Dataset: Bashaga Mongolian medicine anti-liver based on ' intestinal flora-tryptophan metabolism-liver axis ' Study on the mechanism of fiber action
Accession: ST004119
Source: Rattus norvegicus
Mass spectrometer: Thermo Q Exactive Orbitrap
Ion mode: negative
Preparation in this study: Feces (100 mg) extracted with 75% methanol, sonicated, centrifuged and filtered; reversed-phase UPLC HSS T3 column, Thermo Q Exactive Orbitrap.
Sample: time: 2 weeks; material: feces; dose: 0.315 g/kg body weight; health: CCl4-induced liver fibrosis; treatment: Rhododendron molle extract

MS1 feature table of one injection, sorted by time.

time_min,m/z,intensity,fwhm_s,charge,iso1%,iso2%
6.44,435.3113,6.4e4,6,-,-,-
6.44,169.8864,5.7e4,30,-,-,-
6.44,184.9013,5.2e4,22,-,-,-
6.44,306.8154,5.1e4,39,-,-,-
6.44,481.3168,4.7e4,15,-,-,-
6.44,217.8769,4.2e4,26,-,-,-
6.44,190.0136,4.1e4,52,-,-,-
6.44,552.1082,3.8e4,9,-,-,-
6.44,129.0544,3.2e4,15,-,-,-
6.48,149.9119,3.5e5,50,-,-,-
6.48,212.8839,2.8e5,71,-,-,-
6.48,469.2958,2.0e5,11,-,-,-
6.48,638.3303,1.9e5,19,1,28,-
6.48,476.3373,1.9e5,9,-,-,-
6.48,491.2780,1.4e5,24,-,-,-
6.48,659.3177,1.4e5,15,1,41,-
6.48,225.9260,1.4e5,52,-,-,-
6.48,389.2003,1.3e5,11,-,-,-
6.48,423.2748,1.0e5,28,-,-,-
6.48,299.2588,9.2e4,39,-,-,-
6.48,196.9057,6.3e4,45,-,-,-
6.48,158.9774,5.6e4,41,-,-,-
6.48,353.2332,4.7e4,28,-,-,-
6.48,339.2537,4.6e4,17,-,-,-
6.48,553.3743,4.4e4,15,-,-,-
6.48,423.2520,4.4e4,37,-,-,-
6.48,241.9113,3.6e4,17,-,-,-
6.48,571.3296,3.4e4,13,-,-,-
6.48,455.2405,3.3e4,17,-,-,-
6.48,507.2959,3.3e4,17,-,-,-
6.52,453.2315,2.4e5,11,-,-,-
6.52,283.1912,2.2e5,11,-,-,-
6.52,501.2886,1.5e5,13,-,-,-
6.52,417.3009,8.6e4,9,-,-,-
6.52,263.1651,4.2e4,9,-,-,-
6.52,549.3435,3.9e4,26,-,-,-
6.52,325.8539,3.2e4,13,-,-,-
6.55,305.1755,5.0e5,11,1,17,-
6.55,457.2968,1.6e5,35,-,-,-
6.55,243.1961,1.3e5,11,-,-,-
6.55,249.1128,1.1e5,11,-,-,-
6.55,361.2418,1.0e5,11,-,-,-
6.55,363.2177,8.3e4,11,-,-,-
6.55,557.2782,7.1e4,9,-,-,-
6.55,434.2909,5.9e4,9,-,-,-
6.55,388.2574,5.2e4,9,-,-,-
6.55,395.2104,4.6e4,19,-,-,-
6.55,586.3144,3.7e4,15,-,-,-
6.55,443.3010,3.4e4,15,-,-,-
6.59,496.3025,5.2e5,11,1,30,-
6.59,103.9188,3.3e5,52,-,-,-
6.59,531.3321,2.8e5,9,1,28,-
6.59,639.4471,1.7e5,56,1,45,-
6.59,154.0624,1.2e5,9,-,-,-
6.59,631.2572,1.2e5,7,-,-,-
6.59,307.1162,1.1e5,9,-,-,-
6.59,433.2592,1.0e5,11,-,-,-
6.59,350.2365,8.3e4,11,-,-,-
6.59,554.3194,7.4e4,15,-,-,-
6.59,362.8752,6.3e4,48,-,-,-
6.59,469.3160,4.7e4,26,-,-,-
6.59,211.9206,4.2e4,13,-,-,-
6.59,211.9459,3.7e4,17,-,-,-
6.63,538.3536,5.4e5,11,1,44,10
6.63,504.3690,2.8e5,13,-,-,-
6.63,417.2643,8.5e4,11,-,-,-
6.63,191.1068,8.2e4,54,-,-,-
6.63,249.8485,5.9e4,20,-,-,-
6.63,419.2439,4.9e4,11,-,-,-
6.63,447.2749,4.3e4,11,-,-,-
6.63,375.2193,4.1e4,30,-,-,-
6.63,251.8455,3.3e4,15,-,-,-
6.66,503.3375,3.9e5,11,1,29,-
6.66,433.3317,3.4e5,9,1,27,-
6.66,483.3117,2.8e5,9,-,-,-
6.66,524.3127,2.4e5,9,-,-,-
6.66,539.2993,2.2e5,13,-,-,-
6.66,621.3999,1.9e5,13,-,-,-
6.66,617.2409,1.9e5,7,-,-,-
6.66,620.1684,1.7e5,13,1,34,-
6.66,359.2801,1.2e5,11,-,-,-
6.66,265.2171,1.2e5,20,-,-,-
6.66,331.1912,1.2e5,11,-,-,-
6.66,469.3293,1.1e5,9,-,-,-
6.66,381.2258,8.7e4,22,-,-,-
6.66,235.9256,8.0e4,50,-,-,-
6.66,511.3637,6.6e4,24,-,-,-
6.66,595.4208,6.5e4,50,1,39,-
6.66,413.1628,6.1e4,15,-,-,-
6.66,861.5863,5.2e4,9,-,-,-
6.66,518.3189,4.8e4,9,-,-,-
6.66,507.3143,3.9e4,45,-,-,-
6.66,332.1737,3.9e4,47,-,-,-
6.66,607.4205,3.9e4,13,-,-,-
6.66,196.8105,3.8e4,22,-,-,-
6.66,601.2677,3.8e4,13,-,-,-
6.70,475.3429,3.3e5,24,1,26,-
6.70,459.3113,2.5e5,56,-,-,-
6.70,194.0814,2.0e5,6,-,-,-
6.70,623.3250,1.8e5,9,-,-,-
6.70,549.2887,1.6e5,9,-,-,-
6.70,405.2310,1.1e5,13,-,-,-
6.70,541.3739,6.1e4,48,-,-,-
6.70,433.2951,5.1e4,9,-,-,-
6.73,467.3130,3.9e5,13,1,24,-
6.73,455.3164,3.2e5,11,-,-,-
6.73,403.2485,2.0e5,11,1,26,-
6.73,506.2495,1.8e5,17,-,-,-
6.73,215.1645,1.7e5,9,-,-,-
6.73,345.2102,1.6e5,17,-,-,-
6.73,421.3071,1.6e5,13,-,-,-
6.73,538.1869,1.3e5,11,-,-,-
6.73,403.2961,1.0e5,15,-,-,-
6.73,341.2693,6.2e4,13,-,-,-
6.73,123.0074,3.3e4,52,-,-,-
6.77,603.2618,2.6e5,15,1,37,25
6.77,450.2623,2.5e5,17,1,28,-
6.77,523.2398,1.4e5,13,-,-,-
6.77,667.2521,1.1e5,15,-,-,-
6.77,555.3313,1.0e5,15,-,-,-
6.77,425.2456,8.8e4,13,-,-,-
6.77,307.1911,8.2e4,11,-,-,-
6.77,356.0469,6.5e4,84,-,-,-
6.77,587.2893,6.3e4,9,-,-,-
6.77,119.9456,5.6e4,11,-,-,-
6.77,457.2851,5.1e4,13,-,-,-
6.77,177.8437,4.4e4,39,-,-,-
6.77,502.3509,4.2e4,15,-,-,-
6.77,474.2461,3.5e4,9,-,-,-
6.81,435.2748,5.5e5,11,1,25,-
6.81,266.1031,4.4e5,6,-,-,-
6.81,383.3276,3.2e5,9,-,-,-
6.81,847.6074,2.0e5,9,1,73,24
6.81,489.1941,1.9e5,13,1,23,-
6.81,618.1731,1.9e5,13,-,-,-
6.81,522.3251,1.7e5,9,1,39,-
6.81,557.2567,1.5e5,9,-,-,-
6.81,537.2893,1.4e5,11,-,-,-
6.81,582.1961,1.1e5,9,1,43,-
6.81,600.2385,8.4e4,9,-,-,-
6.81,478.3618,8.2e4,17,-,-,-
6.81,671.2493,8.0e4,11,-,-,-
6.81,620.2509,6.8e4,15,-,-,-
6.81,593.3062,5.9e4,11,-,-,-
6.81,328.0519,5.8e4,24,-,-,-
6.81,481.2980,5.5e4,26,-,-,-
6.81,688.2378,5.5e4,9,-,-,-
6.81,602.2537,5.2e4,9,-,-,-
6.81,663.4449,4.8e4,13,-,-,-
6.81,550.1105,4.4e4,11,-,-,-
6.81,494.3201,4.0e4,37,-,-,-
6.84,507.3319,2.7e5,11,1,30,-
6.84,642.4657,2.6e5,36,1,25,-
6.84,501.2890,2.0e5,15,1,28,-
6.84,449.2905,1.1e5,17,1,34,-
6.84,425.2905,1.1e5,26,-,-,-
6.84,685.3642,1.1e5,15,-,-,-
6.84,216.0125,1.1e5,88,-,-,-
6.84,917.6859,7.6e4,11,-,-,-
6.84,127.8689,4.6e4,39,-,-,-
6.84,112.9978,4.4e4,22,-,-,-
6.84,551.3583,3.8e4,22,-,-,-
6.88,535.2733,4.2e5,13,1,37,-
6.88,584.2124,2.0e5,9,-,-,-
6.88,760.3874,1.8e5,9,-,-,-
6.88,620.1901,1.8e5,9,1,40,98
6.88,570.1602,1.5e5,9,-,-,-
6.88,508.2911,1.4e5,7,-,-,-
6.88,455.2468,1.4e5,13,-,-,-
6.88,387.2537,1.2e5,11,-,-,-
6.88,586.2091,1.1e5,13,-,-,-
6.88,467.2469,1.1e5,11,-,-,-
6.88,611.2310,8.0e4,9,-,-,-
6.88,379.2487,6.0e4,9,-,-,-
6.88,461.2910,4.7e4,52,-,-,-
6.88,529.3188,4.5e4,15,-,-,-
6.88,275.9057,4.4e4,39,-,-,-
6.88,325.2381,4.0e4,13,-,-,-
6.91,222.8292,2.7e5,52,-,-,-
6.91,209.9483,2.5e5,43,-,-,-
6.91,537.3248,2.1e5,17,1,33,-
6.91,255.8217,1.9e5,43,-,-,-
6.91,257.8188,1.8e5,43,-,-,-
6.91,219.8448,1.5e5,41,-,-,-
6.91,481.3533,1.3e5,9,-,-,-
6.91,455.2802,1.1e5,9,-,-,-
6.91,176.8359,1.0e5,50,-,-,-
6.91,221.8418,8.4e4,19,-,-,-
6.91,621.3997,6.4e4,11,-,-,-
6.91,337.1689,3.6e4,11,-,-,-
6.91,246.8637,3.4e4,13,-,-,-
6.91,217.8649,3.3e4,15,-,-,-
6.95,224.8263,2.7e5,63,-,-,-
6.95,556.3488,1.3e5,32,1,38,-
6.95,441.3006,9.4e4,11,-,-,-
6.95,226.8234,9.2e4,43,-,-,-
6.95,125.8718,7.1e4,19,-,-,-
6.95,205.8389,7.0e4,19,-,-,-
6.95,427.2846,6.9e4,17,-,-,-
6.95,207.8360,6.6e4,41,-,-,-
6.95,257.2119,6.5e4,15,-,-,-
6.95,363.2538,6.3e4,9,-,-,-
6.95,215.8678,5.7e4,15,-,-,-
6.95,314.8173,4.9e4,37,-,-,-
6.95,359.2252,4.3e4,9,-,-,-
6.95,393.2402,3.8e4,15,-,-,-
6.95,173.9252,3.3e4,19,-,-,-
6.95,491.3740,3.3e4,19,-,-,-
6.99,213.9159,5.3e5,48,-,-,-
6.99,224.9081,5.1e5,69,-,-,-
6.99,493.3531,4.7e5,13,1,38,-
6.99,239.9031,3.7e5,48,-,-,-
6.99,587.3222,1.8e5,9,-,-,-
6.99,336.8585,1.7e5,19,-,-,-
6.99,307.8556,1.4e5,22,-,-,-
6.99,324.8458,1.2e5,19,-,-,-
6.99,467.3373,1.1e5,13,-,-,-
6.99,531.2988,9.1e4,9,-,-,-
6.99,510.3577,8.7e4,15,-,-,-
6.99,537.3790,6.5e4,63,-,-,-
6.99,472.2736,6.0e4,11,-,-,-
6.99,197.9095,5.0e4,17,-,-,-
6.99,226.9085,5.0e4,24,-,-,-
6.99,297.8268,4.6e4,19,-,-,-
6.99,431.3159,4.3e4,13,-,-,-
6.99,525.3787,4.3e4,13,-,-,-
6.99,467.2812,4.2e4,9,-,-,-
6.99,325.8535,4.1e4,15,-,-,-
6.99,212.9870,4.1e4,19,-,-,-
6.99,538.3472,3.1e4,11,-,-,-
7.02,473.3631,4.2e5,9,-,-,-
7.02,249.1492,2.9e5,9,-,-,-
7.02,193.9098,1.8e5,48,-,-,-
7.02,323.2225,1.8e5,9,-,-,-
7.02,345.2100,1.7e5,9,-,-,-
7.02,237.2219,1.7e5,9,-,-,-
7.02,263.1650,1.4e5,11,-,-,-
7.02,193.8147,1.4e5,56,-,-,-
7.02,180.8986,1.2e5,17,-,-,-
7.02,723.3793,7.5e4,13,-,-,-
7.02,448.0873,6.8e4,9,-,-,-
7.02,498.2970,6.2e4,24,-,-,-
7.02,244.8963,5.9e4,19,-,-,-
7.02,188.9322,5.6e4,45,-,-,-
7.02,443.2799,5.3e4,22,-,-,-
7.02,502.3259,5.1e4,9,-,-,-
7.02,337.2382,4.9e4,52,-,-,-
7.02,325.2017,4.7e4,45,-,-,-
7.02,488.3093,4.3e4,9,-,-,-
7.02,249.8916,4.1e4,24,-,-,-
7.02,342.8435,3.9e4,17,-,-,-
7.02,500.3111,3.7e4,9,-,-,-
7.02,561.3412,3.5e4,9,-,-,-
7.06,316.2570,3.9e5,11,-,-,-
7.06,207.9178,3.3e5,50,-,-,-
7.06,197.8889,1.9e5,69,-,-,-
7.06,333.2067,1.9e5,9,-,-,-
7.06,349.2381,1.6e5,9,-,-,-
7.06,178.8330,9.3e4,50,-,-,-
7.06,565.3346,8.3e4,13,-,-,-
7.06,498.3182,7.9e4,11,-,-,-
7.06,341.2328,7.8e4,9,-,-,-
7.06,549.3442,7.7e4,9,-,-,-
7.06,514.3491,7.3e4,9,-,-,-
7.06,383.2412,6.9e4,9,-,-,-
7.06,549.2889,6.3e4,9,-,-,-
7.06,393.2645,6.3e4,13,-,-,-
7.06,231.9430,5.1e4,24,-,-,-
7.06,118.9256,4.7e4,19,-,-,-
7.06,157.8618,3.2e4,15,-,-,-
7.09,180.9180,2.4e5,56,-,-,-
7.09,240.9016,1.9e5,50,-,-,-
7.09,215.8799,9.9e4,71,-,-,-
7.09,429.3003,8.3e4,9,-,-,-
7.09,213.8824,7.6e4,52,-,-,-
7.09,259.8159,7.1e4,19,-,-,-
7.09,451.3061,6.9e4,17,-,-,-
7.09,405.2639,6.8e4,9,-,-,-
7.09,192.9279,5.6e4,22,-,-,-
7.09,299.2587,4.5e4,13,-,-,-
7.09,182.9184,4.4e4,13,-,-,-
7.09,245.9031,4.1e4,37,-,-,-
7.09,142.8673,4.0e4,28,-,-,-
7.09,262.8581,3.6e4,17,-,-,-
7.09,621.4358,3.2e4,15,-,-,-
7.13,309.2067,2.9e5,9,-,-,-
7.13,347.2225,2.6e5,8,-,-,-
7.13,269.2120,1.4e5,9,-,-,-
7.17,643.3240,2.9e5,13,-,-,-
7.17,523.3634,1.4e5,62,-,-,-
7.20,557.3146,5.1e5,10,-,-,-
7.20,535.2720,4.7e5,10,-,-,-
7.20,887.4984,2.9e5,10,-,-,-
7.20,885.5006,2.7e5,10,-,-,-
7.20,391.2153,2.1e5,15,-,-,-
7.20,493.2929,1.9e5,12,-,-,-
7.23,126.9036,3.5e5,12,-,-,-
7.23,883.5008,3.3e5,8,-,-,-
7.23,501.3213,3.0e5,12,-,-,-
7.23,499.3083,2.8e5,12,-,-,-
7.23,629.3300,2.7e5,12,-,-,-
7.23,553.3168,2.7e5,15,-,-,-
7.23,626.3316,2.6e5,13,-,-,-
7.23,495.2775,2.3e5,15,-,-,-
7.27,511.2724,5.0e5,12,-,-,-
7.27,873.5456,4.9e5,12,1,77,-
7.27,489.2150,4.8e5,10,-,-,-
7.27,423.3108,4.4e5,8,-,-,-
7.27,121.0280,4.4e5,12,-,-,-
7.27,490.3498,3.3e5,15,-,-,-
7.27,527.3049,1.8e5,15,-,-,-
7.30,132.8665,5.6e5,28,-,-,-
7.30,135.9696,5.0e5,19,-,-,-
7.30,432.0562,3.3e5,6,-,-,-
7.30,134.8637,3.1e5,65,-,-,-
7.30,136.8617,2.1e5,15,-,-,-
7.30,475.2467,2.0e5,15,-,-,-
7.34,508.1998,5.8e5,17,-,-,-
7.34,576.1868,3.6e5,6,-,-,-
7.34,544.2497,2.5e5,9,-,-,-
7.34,479.3736,2.5e5,32,-,-,-
7.34,521.2935,2.4e5,8,-,-,-
7.34,536.2065,1.9e5,9,-,-,-
7.34,521.2416,1.8e5,19,-,-,-
7.34,571.1948,1.8e5,6,-,-,-
7.34,313.2381,1.7e5,9,-,-,-
7.34,550.1111,1.6e5,9,-,-,-
7.34,573.1955,1.5e5,9,-,-,-
7.34,153.8988,1.5e5,59,-,-,-
7.34,171.0189,1.3e5,145,-,-,-
7.34,309.1705,1.1e5,100,-,-,-
7.37,518.1464,4.9e5,9,-,-,-
7.37,527.2595,3.0e5,11,-,-,-
7.37,559.1970,2.1e5,11,1,21,-
7.37,191.8542,2.1e5,11,-,-,-
7.37,145.8609,1.8e5,37,-,-,-
7.37,139.8715,1.6e5,9,-,-,-
7.37,363.2536,1.2e5,6,-,-,-
7.37,195.1381,6.2e4,59,-,-,-
7.37,188.8606,4.7e4,9,-,-,-
7.41,607.3301,1.3e5,9,-,-,-
7.41,239.1284,7.6e4,35,-,-,-
7.41,476.3458,6.0e4,17,-,-,-
7.41,161.8746,3.7e4,30,-,-,-
7.45,293.2119,1.6e5,13,-,-,-
7.45,393.2663,1.1e5,9,-,-,-
7.45,605.2027,6.0e4,9,-,-,-
7.45,280.1242,5.2e4,30,-,-,-
7.45,146.0235,3.3e4,41,-,-,-
7.48,309.2068,5.3e5,15,1,20,-
7.48,293.2484,1.3e5,13,-,-,-
7.48,364.2523,1.1e5,11,-,-,-
7.48,601.4677,1.0e5,7,-,-,-
7.48,568.3676,7.6e4,9,-,-,-
7.48,464.3465,6.4e4,9,-,-,-
7.48,627.4827,5.7e4,11,-,-,-
7.48,541.3163,4.8e4,24,-,-,-
7.48,463.3065,4.4e4,26,-,-,-
7.48,465.3212,3.9e4,46,-,-,-
7.52,174.9550,2.5e5,46,-,-,-
7.52,433.2954,9.7e4,13,-,-,-
7.52,337.2383,9.2e4,11,-,-,-
7.52,321.2431,5.9e4,9,-,-,-
7.52,494.3567,5.6e4,15,-,-,-
7.52,441.3005,5.5e4,22,-,-,-
7.56,471.3111,5.3e5,17,1,30,-
7.56,224.9081,4.9e5,54,-,-,-
7.56,379.2850,2.8e5,9,-,-,-
7.56,103.9188,2.7e5,46,-,-,-
7.56,239.9031,2.4e5,41,-,-,-
7.56,606.3408,2.4e5,9,-,-,-
7.56,149.9119,2.3e5,39,-,-,-
7.56,479.3373,2.2e5,30,1,30,-
7.56,638.2776,1.8e5,9,-,-,-
7.56,509.2878,1.6e5,24,1,28,-
7.56,457.2956,1.0e5,13,-,-,-
7.56,623.3303,1.0e5,9,-,-,-
7.56,458.3357,8.9e4,11,-,-,-
7.56,123.9006,6.7e4,63,-,-,-
7.56,448.3145,6.4e4,24,-,-,-
7.56,308.8634,5.2e4,22,-,-,-
7.56,445.2955,4.7e4,41,-,-,-
7.56,496.3356,4.1e4,11,-,-,-
7.56,494.1054,3.8e4,17,-,-,-
7.56,314.8173,3.8e4,17,-,-,-
7.56,449.3631,3.6e4,15,-,-,-
7.56,423.2749,3.3e4,22,-,-,-
7.56,161.8488,3.2e4,9,-,-,-
7.59,213.9158,3.3e5,44,-,-,-
7.59,551.3042,1.8e5,24,1,41,-
7.59,163.9276,1.6e5,105,-,-,-
7.59,324.8456,9.3e4,15,-,-,-
7.59,625.4673,9.0e4,22,-,-,-
7.59,166.8906,7.3e4,39,-,-,-
7.59,314.2333,5.8e4,13,-,-,-
7.59,208.9355,5.7e4,15,-,-,-
7.59,362.8750,5.3e4,67,-,-,-
7.59,519.3318,5.0e4,52,-,-,-
7.59,461.2897,4.5e4,11,-,-,-
7.59,262.8580,4.2e4,39,-,-,-
